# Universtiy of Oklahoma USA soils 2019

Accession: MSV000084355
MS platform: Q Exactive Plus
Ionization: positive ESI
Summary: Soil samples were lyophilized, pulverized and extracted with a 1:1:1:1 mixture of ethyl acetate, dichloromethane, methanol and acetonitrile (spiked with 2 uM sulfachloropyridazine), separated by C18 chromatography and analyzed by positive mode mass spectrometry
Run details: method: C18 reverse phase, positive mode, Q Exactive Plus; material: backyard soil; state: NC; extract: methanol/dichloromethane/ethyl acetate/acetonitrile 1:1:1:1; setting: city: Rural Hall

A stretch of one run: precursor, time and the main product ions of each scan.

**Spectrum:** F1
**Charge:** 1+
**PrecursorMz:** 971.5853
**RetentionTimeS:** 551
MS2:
[219.1741, 0.42]
[301.1764, 0.22]
[369.2030, 0.36]
[677.3931, 0.15]
[694.3666, 0.12]
[733.4268, 0.13]
[734.4355, 0.13]
[897.5131, 0.11]
[938.5865, 1.00]
[971.5831, 0.98]

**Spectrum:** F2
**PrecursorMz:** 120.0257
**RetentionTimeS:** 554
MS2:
[74.0605, 0.14]
[92.0494, 0.15]
[93.0450, 0.26]
[102.0917, 1.00]

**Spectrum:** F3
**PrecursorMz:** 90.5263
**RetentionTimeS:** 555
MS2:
[71.9012, 0.06]
[72.0452, 0.05]
[72.0813, 1.00]
[74.8819, 0.05]

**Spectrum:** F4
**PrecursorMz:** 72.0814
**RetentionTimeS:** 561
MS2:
[55.0185, 0.02]
[55.0550, 0.41]
[56.0503, 0.03]
[57.0580, 0.14]
[72.0813, 1.00]

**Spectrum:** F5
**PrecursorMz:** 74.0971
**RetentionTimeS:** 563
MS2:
[56.0502, 0.18]
[57.0342, 0.01]
[57.0706, 0.03]
[74.0970, 1.00]

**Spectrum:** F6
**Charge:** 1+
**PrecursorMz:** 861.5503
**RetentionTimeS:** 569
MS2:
[83.0496, 0.22]
[107.0494, 0.70]
[147.0803, 0.18]
[149.0596, 0.18]
[163.1116, 1.00]
[219.1741, 0.13]
[415.1746, 0.29]
[471.2374, 0.22]
[527.3001, 0.21]
[861.5486, 0.13]

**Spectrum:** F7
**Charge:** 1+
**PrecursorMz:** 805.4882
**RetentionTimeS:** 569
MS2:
[83.0496, 0.20]
[107.0494, 0.69]
[147.0804, 0.17]
[149.0595, 0.19]
[159.0804, 0.05]
[163.1116, 1.00]
[415.1744, 0.32]
[471.2375, 0.17]
[527.3001, 0.17]
[563.2268, 0.09]

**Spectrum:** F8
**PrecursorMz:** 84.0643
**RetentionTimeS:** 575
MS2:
[56.0502, 0.55]
[57.0535, 1.00]
[84.0642, 0.68]

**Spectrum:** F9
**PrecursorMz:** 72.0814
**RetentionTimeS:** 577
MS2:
[53.0393, 0.02]
[54.0346, 0.02]
[55.0186, 0.02]
[55.0550, 0.36]
[56.0502, 0.02]
[57.0580, 0.11]
[72.0813, 1.00]

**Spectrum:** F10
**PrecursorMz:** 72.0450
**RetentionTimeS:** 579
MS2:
[53.0393, 0.06]
[54.0346, 0.06]
[55.0186, 0.09]
[55.0550, 1.00]
[56.0502, 0.07]
[57.0580, 0.34]
[70.0657, 0.03]
[72.0449, 0.62]

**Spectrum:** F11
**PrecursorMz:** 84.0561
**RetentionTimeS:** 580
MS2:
[56.0502, 0.56]
[57.0535, 1.00]
[84.0562, 0.54]

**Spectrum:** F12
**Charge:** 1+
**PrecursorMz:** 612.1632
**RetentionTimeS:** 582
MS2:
[73.0473, 0.26]
[91.0577, 0.48]
[223.0631, 0.41]
[225.0425, 1.00]
[227.0216, 0.20]
[283.0296, 0.27]
[285.0090, 0.30]
[297.0819, 0.22]
[299.0609, 1.00]
[355.0693, 0.61]

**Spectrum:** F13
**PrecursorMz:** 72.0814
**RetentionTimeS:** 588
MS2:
[53.0393, 0.01]
[54.0346, 0.02]
[55.0186, 0.03]
[55.0549, 0.29]
[56.0502, 0.02]
[57.0580, 0.11]
[70.0658, 0.01]
[72.0813, 1.00]

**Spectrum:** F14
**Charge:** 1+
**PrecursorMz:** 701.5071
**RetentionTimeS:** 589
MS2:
[250.1417, 0.04]
[319.1277, 0.03]
[320.1108, 0.03]
[347.1935, 0.03]
[375.1880, 0.08]
[431.2522, 0.10]
[459.3177, 0.14]
[477.2576, 0.03]
[589.3840, 0.05]
[701.5051, 1.00]

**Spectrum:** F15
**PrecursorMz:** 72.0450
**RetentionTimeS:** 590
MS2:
[53.0393, 0.04]
[54.0346, 0.04]
[55.0186, 0.10]
[55.0549, 1.00]
[56.0501, 0.06]
[57.0580, 0.35]
[70.0657, 0.04]
[72.0450, 0.52]

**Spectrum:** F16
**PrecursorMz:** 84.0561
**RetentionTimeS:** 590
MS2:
[56.0502, 0.51]
[57.0535, 1.00]
[84.0562, 0.54]

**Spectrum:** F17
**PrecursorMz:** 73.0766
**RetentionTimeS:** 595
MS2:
[56.0502, 0.59]
[56.0583, 0.11]
[71.0659, 0.04]
[73.0765, 1.00]

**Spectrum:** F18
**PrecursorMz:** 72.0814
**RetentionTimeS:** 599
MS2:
[53.0393, 0.01]
[54.0346, 0.01]
[55.0186, 0.03]
[55.0549, 0.27]
[56.0502, 0.02]
[57.0580, 0.10]
[70.0657, 0.01]
[72.0813, 1.00]

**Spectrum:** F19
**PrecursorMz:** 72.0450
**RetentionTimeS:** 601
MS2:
[53.0393, 0.04]
[54.0345, 0.05]
[55.0186, 0.11]
[55.0550, 1.00]
[56.0502, 0.06]
[57.0580, 0.36]
[72.0449, 0.52]

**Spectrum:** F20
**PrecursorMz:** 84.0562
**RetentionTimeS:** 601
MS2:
[56.0502, 0.57]
[57.0535, 1.00]
[67.0296, 0.04]
[67.0548, 0.04]
[84.0563, 0.66]

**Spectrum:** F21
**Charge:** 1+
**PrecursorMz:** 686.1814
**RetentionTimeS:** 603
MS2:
[73.0473, 0.35]
[91.0577, 0.74]
[114.0735, 0.30]
[223.0635, 0.43]
[225.0425, 0.99]
[283.0294, 0.26]
[285.0089, 0.41]
[299.0611, 1.00]
[355.0691, 0.91]
[371.1002, 0.34]

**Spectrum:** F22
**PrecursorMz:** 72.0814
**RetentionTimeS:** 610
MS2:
[53.0393, 0.01]
[54.0346, 0.01]
[55.0185, 0.03]
[55.0549, 0.28]
[56.0502, 0.02]
[57.0580, 0.10]
[70.0657, 0.01]
[72.0813, 1.00]

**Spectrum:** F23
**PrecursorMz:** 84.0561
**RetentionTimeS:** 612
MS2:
[56.0502, 0.57]
[57.0535, 1.00]
[67.0297, 0.04]
[67.0549, 0.03]
[84.0562, 0.66]

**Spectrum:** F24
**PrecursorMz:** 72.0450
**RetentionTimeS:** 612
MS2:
[53.0393, 0.04]
[54.0345, 0.05]
[55.0186, 0.12]
[55.0549, 1.00]
[56.0502, 0.09]
[57.0580, 0.37]
[70.0658, 0.04]
[72.0450, 0.44]

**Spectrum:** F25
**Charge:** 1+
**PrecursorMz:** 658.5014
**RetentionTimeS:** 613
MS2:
[135.0801, 0.01]
[137.1181, 0.01]
[227.0906, 0.02]
[297.2060, 0.02]
[304.1149, 0.01]
[322.1265, 0.04]
[434.2505, 0.11]
[477.3163, 0.04]
[546.3741, 0.14]
[658.5005, 1.00]

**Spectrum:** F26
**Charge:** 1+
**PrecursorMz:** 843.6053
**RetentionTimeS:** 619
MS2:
[71.0863, 0.07]
[193.1344, 0.09]
[231.1492, 0.12]
[259.1430, 0.11]
[277.1547, 0.38]
[305.1490, 0.39]
[459.9806, 0.06]
[783.5801, 0.24]
[843.6050, 1.00]

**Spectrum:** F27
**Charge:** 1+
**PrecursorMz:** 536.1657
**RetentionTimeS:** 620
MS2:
[73.0474, 0.23]
[91.0577, 0.42]
[149.0448, 0.21]
[167.0554, 0.40]
[266.9985, 0.14]
[281.0500, 0.13]
[283.0299, 0.20]
[299.0611, 1.00]
[344.9756, 0.19]
[415.0355, 0.17]

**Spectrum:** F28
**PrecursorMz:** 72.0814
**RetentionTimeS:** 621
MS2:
[53.0392, 0.01]
[54.0346, 0.01]
[55.0185, 0.04]
[55.0549, 0.27]
[56.0502, 0.02]
[57.0580, 0.10]
[70.0657, 0.01]
[72.0813, 1.00]

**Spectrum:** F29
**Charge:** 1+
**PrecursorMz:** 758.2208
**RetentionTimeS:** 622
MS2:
[73.0473, 0.46]
[91.0577, 0.86]
[114.0734, 0.30]
[149.0446, 0.24]
[167.0552, 0.46]
[225.0427, 0.31]
[239.0944, 0.23]
[299.0609, 1.00]
[359.0271, 0.27]
[429.0885, 0.23]

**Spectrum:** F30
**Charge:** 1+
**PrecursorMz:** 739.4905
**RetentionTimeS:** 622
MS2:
[65.0652, 0.07]
[78.9568, 0.07]
[96.0804, 0.07]
[308.1106, 0.06]
[308.1481, 0.10]
[308.9236, 0.06]
[456.7248, 0.06]
[463.3034, 0.16]
[575.4270, 1.00]

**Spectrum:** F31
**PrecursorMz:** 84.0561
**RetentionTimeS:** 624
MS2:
[56.0502, 0.58]
[57.0535, 1.00]
[67.0297, 0.04]
[67.0548, 0.05]
[84.0562, 0.75]

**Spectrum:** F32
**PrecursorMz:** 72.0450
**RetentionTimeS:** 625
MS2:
[53.0393, 0.03]
[55.0186, 0.16]
[55.0549, 1.00]
[56.0502, 0.08]
[57.0580, 0.39]
[70.0656, 0.06]
[72.0449, 0.46]

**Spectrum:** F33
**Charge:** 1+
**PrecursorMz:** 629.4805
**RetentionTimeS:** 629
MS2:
[57.0706, 0.35]
[170.0366, 0.06]
[226.0989, 0.07]
[250.0624, 0.64]
[306.1245, 0.63]
[362.1869, 0.53]
[418.2492, 0.86]
[474.3130, 0.93]
[530.3755, 0.72]
[586.4368, 1.00]

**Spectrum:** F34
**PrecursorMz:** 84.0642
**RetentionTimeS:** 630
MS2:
[56.0502, 0.57]
[57.0535, 1.00]
[67.0297, 0.04]
[67.0548, 0.05]
[84.0642, 0.86]

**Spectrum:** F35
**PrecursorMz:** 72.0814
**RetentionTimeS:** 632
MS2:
[53.0393, 0.01]
[55.0186, 0.04]
[55.0550, 0.27]
[56.0502, 0.02]
[57.0580, 0.11]
[70.0657, 0.01]
[72.0813, 1.00]

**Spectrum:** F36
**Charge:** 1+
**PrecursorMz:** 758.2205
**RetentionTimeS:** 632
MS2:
[73.0473, 0.48]
[91.0577, 0.96]
[114.0735, 0.33]
[149.0447, 0.31]
[167.0553, 0.49]
[225.0426, 0.33]
[239.0945, 0.22]
[299.0610, 1.00]
[359.0277, 0.30]
[429.0882, 0.23]

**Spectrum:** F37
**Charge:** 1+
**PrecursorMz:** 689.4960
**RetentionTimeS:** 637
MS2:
[72.9019, 0.02]
[151.0618, 0.03]
[353.1205, 0.08]
[385.2700, 0.02]
[450.4228, 0.01]
[465.2462, 0.14]
[577.3718, 0.12]
[589.2605, 0.02]
[689.4943, 1.00]

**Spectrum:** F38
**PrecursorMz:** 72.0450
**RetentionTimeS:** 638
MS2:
[53.0393, 0.04]
[55.0186, 0.17]
[55.0550, 1.00]
[56.0502, 0.06]
[57.0580, 0.40]
[70.0657, 0.05]
[72.0450, 0.38]

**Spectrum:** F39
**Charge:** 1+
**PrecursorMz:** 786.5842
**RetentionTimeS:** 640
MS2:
[165.1720, 0.02]
[376.1367, 0.07]
[432.1993, 0.10]
[450.2099, 0.21]
[488.2633, 0.07]
[544.3231, 0.07]
[562.3319, 0.35]
[674.4599, 0.13]
[786.5834, 1.00]

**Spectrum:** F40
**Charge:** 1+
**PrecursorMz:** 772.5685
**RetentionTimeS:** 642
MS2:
[134.1068, 0.04]
[151.0725, 0.05]
[207.1352, 0.07]
[223.0941, 0.08]
[279.1564, 0.07]
[335.2181, 0.61]
[349.2333, 0.05]
[391.2820, 0.51]
[519.3654, 0.23]
[772.5681, 1.00]

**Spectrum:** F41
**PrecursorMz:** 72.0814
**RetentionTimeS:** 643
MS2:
[54.0345, 0.01]
[55.0185, 0.05]
[55.0549, 0.27]
[56.0502, 0.02]
[57.0580, 0.11]
[70.0656, 0.01]
[72.0813, 1.00]

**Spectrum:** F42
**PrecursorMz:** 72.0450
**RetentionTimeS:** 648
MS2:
[53.0393, 0.04]
[55.0186, 0.16]
[55.0549, 1.00]
[56.0502, 0.08]
[57.0580, 0.38]
[70.0656, 0.04]
[72.0449, 0.34]

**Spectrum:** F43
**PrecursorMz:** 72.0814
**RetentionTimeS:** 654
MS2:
[53.0392, 0.01]
[54.0345, 0.01]
[55.0186, 0.05]
[55.0549, 0.29]
[56.0502, 0.02]
[57.0580, 0.11]
[70.0657, 0.02]
[72.0813, 1.00]

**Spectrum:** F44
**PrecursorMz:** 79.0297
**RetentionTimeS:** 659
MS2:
[52.0189, 1.00]
[79.0295, 0.10]

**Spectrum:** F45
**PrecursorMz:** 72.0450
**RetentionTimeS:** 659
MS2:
[53.0393, 0.04]
[55.0186, 0.17]
[55.0549, 1.00]
[56.0502, 0.07]
[57.0580, 0.37]
[70.0656, 0.04]
[72.0449, 0.36]

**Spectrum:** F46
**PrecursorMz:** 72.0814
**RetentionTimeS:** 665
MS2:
[54.0345, 0.01]
[55.0186, 0.06]
[55.0550, 0.29]
[56.0503, 0.02]
[57.0580, 0.11]
[70.0657, 0.01]
[72.0813, 1.00]

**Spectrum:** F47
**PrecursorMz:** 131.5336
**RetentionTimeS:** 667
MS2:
[69.0706, 0.04]
[86.0969, 1.00]
[91.0292, 0.04]
[105.0451, 0.04]

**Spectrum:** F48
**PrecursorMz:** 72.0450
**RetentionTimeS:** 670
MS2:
[53.0393, 0.04]
[55.0186, 0.22]
[55.0549, 1.00]
[56.0501, 0.07]
[57.0580, 0.38]
[70.0658, 0.06]
[72.0449, 0.37]

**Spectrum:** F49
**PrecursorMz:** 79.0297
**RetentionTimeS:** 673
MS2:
[52.0189, 1.00]
[66.0344, 0.03]
[79.0296, 0.13]

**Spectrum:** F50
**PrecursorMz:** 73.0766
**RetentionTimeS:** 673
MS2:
[56.0502, 0.64]
[58.0613, 0.03]
[73.0765, 1.00]

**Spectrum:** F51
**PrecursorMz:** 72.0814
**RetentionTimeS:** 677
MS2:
[53.0394, 0.01]
[54.0346, 0.01]
[55.0186, 0.06]
[55.0550, 0.27]
[56.0502, 0.02]
[57.0580, 0.11]
[70.0658, 0.02]
[72.0813, 1.00]

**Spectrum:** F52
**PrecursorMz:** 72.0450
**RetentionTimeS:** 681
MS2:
[53.0393, 0.04]
[54.0346, 0.04]
[55.0186, 0.24]
[55.0549, 1.00]
[56.0501, 0.07]
[57.0580, 0.41]
[70.0656, 0.05]
[72.0449, 0.42]

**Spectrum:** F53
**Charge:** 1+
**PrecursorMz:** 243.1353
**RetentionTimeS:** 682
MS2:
[107.0607, 0.05]
[120.0559, 0.24]
[134.0712, 0.07]
[161.0823, 1.00]
[175.0973, 0.07]
[179.0928, 0.23]
[186.0902, 0.05]
[202.1087, 0.72]
[220.1191, 0.35]
[243.1380, 0.51]

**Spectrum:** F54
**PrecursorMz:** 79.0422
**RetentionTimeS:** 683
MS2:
[52.0189, 1.00]
[66.0344, 0.03]
[70.8679, 0.03]
[79.0422, 0.14]

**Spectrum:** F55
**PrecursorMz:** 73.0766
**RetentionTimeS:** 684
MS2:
[56.0502, 0.74]
[56.0583, 0.10]
[73.0765, 1.00]

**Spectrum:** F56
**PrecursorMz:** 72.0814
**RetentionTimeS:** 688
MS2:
[53.0393, 0.01]
[54.0345, 0.01]
[55.0185, 0.07]
[55.0549, 0.29]
[56.0502, 0.02]
[57.0580, 0.12]
[70.0657, 0.01]
[72.0813, 1.00]

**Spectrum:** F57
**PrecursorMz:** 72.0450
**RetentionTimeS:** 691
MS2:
[53.0393, 0.04]
[55.0185, 0.26]
[55.0549, 1.00]
[56.0502, 0.09]
[57.0580, 0.43]
[70.0655, 0.05]
[72.0449, 0.46]

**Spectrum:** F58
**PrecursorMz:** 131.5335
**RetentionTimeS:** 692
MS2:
[86.0968, 1.00]
[91.0294, 0.03]
[105.0450, 0.04]

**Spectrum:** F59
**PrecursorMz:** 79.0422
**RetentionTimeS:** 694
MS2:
[52.0189, 1.00]
[66.0344, 0.04]
[79.0421, 0.16]

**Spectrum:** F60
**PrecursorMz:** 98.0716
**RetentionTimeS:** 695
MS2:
[54.0345, 0.05]
[56.0502, 0.07]
[57.0454, 0.15]
[57.0534, 0.03]
[70.0657, 0.03]
[71.0609, 0.05]
[71.0690, 0.03]
[81.0452, 0.18]
[83.0565, 0.01]
[98.0717, 1.00]

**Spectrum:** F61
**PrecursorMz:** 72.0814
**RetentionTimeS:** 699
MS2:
[53.0393, 0.01]
[55.0185, 0.08]
[55.0549, 0.27]
[56.0502, 0.02]
[57.0579, 0.11]
[70.0656, 0.01]
[72.0813, 1.00]

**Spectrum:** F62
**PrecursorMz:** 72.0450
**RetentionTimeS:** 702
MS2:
[53.0392, 0.05]
[55.0185, 0.24]
[55.0549, 1.00]
[56.0502, 0.08]
[57.0580, 0.44]
[70.0656, 0.05]
[72.0449, 0.38]

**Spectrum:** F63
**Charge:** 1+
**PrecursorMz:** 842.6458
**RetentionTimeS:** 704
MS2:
[369.2275, 0.03]
[376.1353, 0.11]
[390.9041, 0.02]
[394.1462, 0.05]
[488.2618, 0.14]
[506.2738, 0.19]
[600.3844, 0.08]
[618.3945, 0.30]
[730.5203, 0.09]
[842.6425, 1.00]

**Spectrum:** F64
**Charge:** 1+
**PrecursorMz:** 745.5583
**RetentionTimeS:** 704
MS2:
[91.0576, 0.03]
[297.0581, 0.02]
[360.3492, 0.02]
[403.3177, 0.02]
[409.1831, 0.15]
[521.3079, 0.19]
[633.4329, 0.08]
[674.1219, 0.02]
[698.3177, 0.02]
[745.5571, 1.00]

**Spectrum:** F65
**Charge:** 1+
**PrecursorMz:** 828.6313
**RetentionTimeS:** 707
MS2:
[226.9514, 0.05]
[254.1500, 0.05]
[279.1561, 0.20]
[349.2348, 0.08]
[391.2817, 1.00]
[463.3029, 0.08]
[470.1343, 0.05]
[575.4241, 0.26]
[642.6574, 0.05]
[828.6306, 0.91]

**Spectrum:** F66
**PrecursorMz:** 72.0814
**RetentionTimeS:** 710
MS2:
[53.0393, 0.01]
[55.0186, 0.07]
[55.0549, 0.30]
[56.0501, 0.03]
[57.0580, 0.12]
[70.0657, 0.02]
[72.0813, 1.00]

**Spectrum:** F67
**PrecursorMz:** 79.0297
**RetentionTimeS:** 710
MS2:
[52.0189, 1.00]
[66.0345, 0.03]
[79.0295, 0.14]

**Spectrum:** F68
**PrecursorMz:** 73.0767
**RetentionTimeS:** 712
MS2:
[56.0502, 0.86]
[73.0765, 1.00]

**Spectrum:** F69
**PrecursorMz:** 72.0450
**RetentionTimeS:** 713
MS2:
[53.0393, 0.04]
[55.0186, 0.27]
[55.0549, 1.00]
[56.0501, 0.07]
[57.0580, 0.40]
[70.0657, 0.05]
[72.0449, 0.40]

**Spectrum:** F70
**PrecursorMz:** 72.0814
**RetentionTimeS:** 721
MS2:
[53.0393, 0.01]
[55.0185, 0.02]
[55.0549, 0.28]
[56.0501, 0.02]
[57.0580, 0.10]
[70.0657, 0.01]
[72.0813, 1.00]

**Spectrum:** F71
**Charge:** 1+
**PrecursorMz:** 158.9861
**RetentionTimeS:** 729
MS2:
[76.9334, 0.60]
[84.9601, 0.78]
[94.9438, 0.16]
[102.9705, 0.14]
[117.9596, 1.00]
[125.9862, 0.10]
[128.0193, 0.47]
[135.9701, 0.22]
[151.0351, 0.16]
[158.9859, 0.24]

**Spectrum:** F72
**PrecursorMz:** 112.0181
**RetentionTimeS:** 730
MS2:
[88.0046, 0.06]
[89.0023, 1.00]
[98.0076, 0.51]
[112.0180, 0.06]

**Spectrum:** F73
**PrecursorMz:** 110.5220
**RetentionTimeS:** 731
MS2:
[72.9376, 0.07]
[77.9992, 0.15]
[87.0044, 1.00]
[88.0045, 0.19]
[90.9480, 0.04]
[96.0096, 0.09]
[97.0098, 0.10]
[99.0140, 0.04]

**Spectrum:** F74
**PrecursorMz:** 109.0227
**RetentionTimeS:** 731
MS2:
[70.9423, 0.04]
[74.9981, 0.04]
[77.0015, 0.12]
[86.0068, 1.00]
[95.0119, 0.11]
[98.0136, 0.11]
[109.0225, 0.05]

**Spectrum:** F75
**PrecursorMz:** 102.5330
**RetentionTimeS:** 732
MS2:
[56.9655, 1.00]
[70.0131, 0.12]
[71.0745, 0.03]
[79.0184, 0.33]
[88.0237, 0.14]

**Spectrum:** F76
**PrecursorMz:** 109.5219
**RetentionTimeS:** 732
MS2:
[72.9377, 0.05]
[77.9993, 0.12]
[86.0069, 0.04]
[87.0044, 1.00]
[96.0096, 0.13]

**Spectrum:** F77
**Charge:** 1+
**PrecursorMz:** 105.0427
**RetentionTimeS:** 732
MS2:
[53.0392, 0.04]
[60.9584, 1.00]
[81.0149, 0.08]
[90.0201, 0.06]
[93.0243, 0.08]
[95.0498, 0.05]
[105.0449, 0.04]

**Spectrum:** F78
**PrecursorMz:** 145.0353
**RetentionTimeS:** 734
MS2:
[62.9297, 0.43]
[97.0079, 0.03]
[103.9558, 0.14]
[121.9662, 1.00]
[122.0193, 0.29]
[145.0352, 0.04]

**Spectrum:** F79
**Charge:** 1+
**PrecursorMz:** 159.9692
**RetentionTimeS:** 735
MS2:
[84.9601, 1.00]
[102.9705, 0.16]
[111.9685, 0.09]
[113.9638, 0.15]
[125.9865, 0.10]
[128.0192, 0.12]
[129.0203, 0.18]
[130.0167, 0.21]
[131.9741, 0.08]
[143.9970, 0.07]

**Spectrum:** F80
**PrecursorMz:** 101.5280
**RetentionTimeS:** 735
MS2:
[56.9655, 1.00]
[70.0131, 0.21]
[79.0183, 0.52]
[88.0235, 0.11]

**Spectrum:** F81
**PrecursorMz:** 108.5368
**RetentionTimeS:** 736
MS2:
[70.9422, 0.05]
[77.0015, 0.12]
[85.0071, 0.03]
[86.0067, 1.00]
[88.9528, 0.03]
[95.0119, 0.12]

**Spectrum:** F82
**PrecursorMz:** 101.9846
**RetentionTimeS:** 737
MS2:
[56.9655, 1.00]
[70.0131, 0.16]
[79.0184, 0.53]
[88.0235, 0.23]

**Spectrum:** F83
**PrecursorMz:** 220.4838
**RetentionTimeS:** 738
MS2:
[56.9656, 0.10]
[84.9601, 0.32]
[90.9771, 0.31]
[102.9704, 0.04]
[156.9742, 0.14]
[172.9523, 0.05]
[174.9848, 1.00]
[179.9902, 0.10]
[196.9700, 0.05]
[198.0008, 0.54]

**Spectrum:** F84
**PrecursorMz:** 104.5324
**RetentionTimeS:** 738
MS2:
[58.0658, 0.04]
[60.0815, 0.04]
[60.9583, 1.00]
[72.0096, 0.09]
[81.0148, 0.36]
[90.0199, 0.19]
[97.0079, 0.03]

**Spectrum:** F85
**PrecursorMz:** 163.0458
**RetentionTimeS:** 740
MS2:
[80.9455, 0.04]
[84.9601, 0.08]
[116.9663, 0.05]
[122.0191, 0.07]
[138.0341, 0.08]
[139.9820, 0.12]
[140.0297, 1.00]
[163.0456, 0.56]

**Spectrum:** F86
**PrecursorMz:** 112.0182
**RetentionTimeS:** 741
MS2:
[56.9655, 0.10]
[61.0404, 0.04]
[70.9423, 0.11]
[77.0133, 0.14]
[79.9969, 0.04]
[86.0183, 0.03]
[88.0046, 0.05]
[89.0023, 1.00]
[97.0097, 0.10]
[98.0075, 0.57]

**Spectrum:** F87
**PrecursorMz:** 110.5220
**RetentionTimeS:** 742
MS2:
[56.9655, 0.06]
[72.9376, 0.07]
[77.9992, 0.11]
[87.0045, 1.00]
[88.0046, 0.26]
[88.0235, 0.06]
[90.9482, 0.04]
[96.0096, 0.12]
[97.0098, 0.13]
[99.0138, 0.04]

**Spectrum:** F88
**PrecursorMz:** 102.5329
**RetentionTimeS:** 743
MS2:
[56.9655, 1.00]
[70.0130, 0.11]
[79.0184, 0.41]
[88.0235, 0.22]

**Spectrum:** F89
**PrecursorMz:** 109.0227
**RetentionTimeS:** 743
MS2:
[56.9655, 0.05]
[67.0550, 0.05]
[70.9423, 0.05]
[74.9981, 0.09]
[77.0016, 0.14]
[86.0068, 1.00]
[95.0120, 0.12]
[98.0138, 0.14]
[109.0226, 0.04]

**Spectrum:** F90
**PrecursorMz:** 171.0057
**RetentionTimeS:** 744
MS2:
[72.0449, 0.04]
[88.9530, 1.00]
[97.0079, 0.15]
[106.9634, 0.18]
[120.0236, 0.07]
[124.9738, 0.05]
[129.9791, 0.07]
[130.0079, 0.09]
[147.9896, 0.06]
[148.0182, 0.08]

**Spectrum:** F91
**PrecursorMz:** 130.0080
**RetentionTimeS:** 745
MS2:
[60.9583, 0.03]
[60.9872, 0.04]
[78.9975, 0.18]
[84.0448, 0.10]
[88.9530, 0.24]
[97.0079, 1.00]
[102.0133, 0.04]
[106.9634, 0.05]
[120.0237, 0.37]
[130.0078, 0.04]

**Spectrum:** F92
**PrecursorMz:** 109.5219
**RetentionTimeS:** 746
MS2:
[72.9377, 0.05]
[77.9992, 0.11]
[86.0069, 0.04]
[87.0045, 1.00]
[96.0097, 0.13]

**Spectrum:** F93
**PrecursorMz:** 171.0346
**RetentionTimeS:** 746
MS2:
[72.0450, 0.06]
[88.9530, 1.00]
[97.0079, 0.17]
[106.9634, 0.19]
[120.0237, 0.08]
[124.9738, 0.06]
[129.9792, 0.06]
[130.0080, 0.11]
[147.9897, 0.06]
[148.0183, 0.10]

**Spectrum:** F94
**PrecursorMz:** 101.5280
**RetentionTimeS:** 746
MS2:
[56.9655, 1.00]
[70.0131, 0.20]
[79.0183, 0.52]
[88.0235, 0.12]

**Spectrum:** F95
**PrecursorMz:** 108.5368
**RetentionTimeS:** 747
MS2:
[56.9655, 0.08]
[67.0550, 0.08]
[70.9424, 0.04]
[77.0015, 0.12]
[86.0068, 1.00]
[95.0119, 0.13]

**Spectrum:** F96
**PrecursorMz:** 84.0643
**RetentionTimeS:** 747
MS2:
[56.0502, 1.00]
[67.0547, 0.08]

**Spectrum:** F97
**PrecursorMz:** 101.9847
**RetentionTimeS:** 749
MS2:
[56.9655, 1.00]
[70.0131, 0.13]
[79.0184, 0.46]
[88.0235, 0.22]

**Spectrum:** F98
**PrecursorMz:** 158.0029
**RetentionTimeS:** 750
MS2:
[78.9975, 0.25]
[97.0079, 0.70]
[106.9921, 0.61]
[112.1122, 0.05]
[120.0238, 0.04]
[125.0025, 1.00]
[130.0079, 0.08]
[148.0183, 0.09]
[158.0028, 0.03]
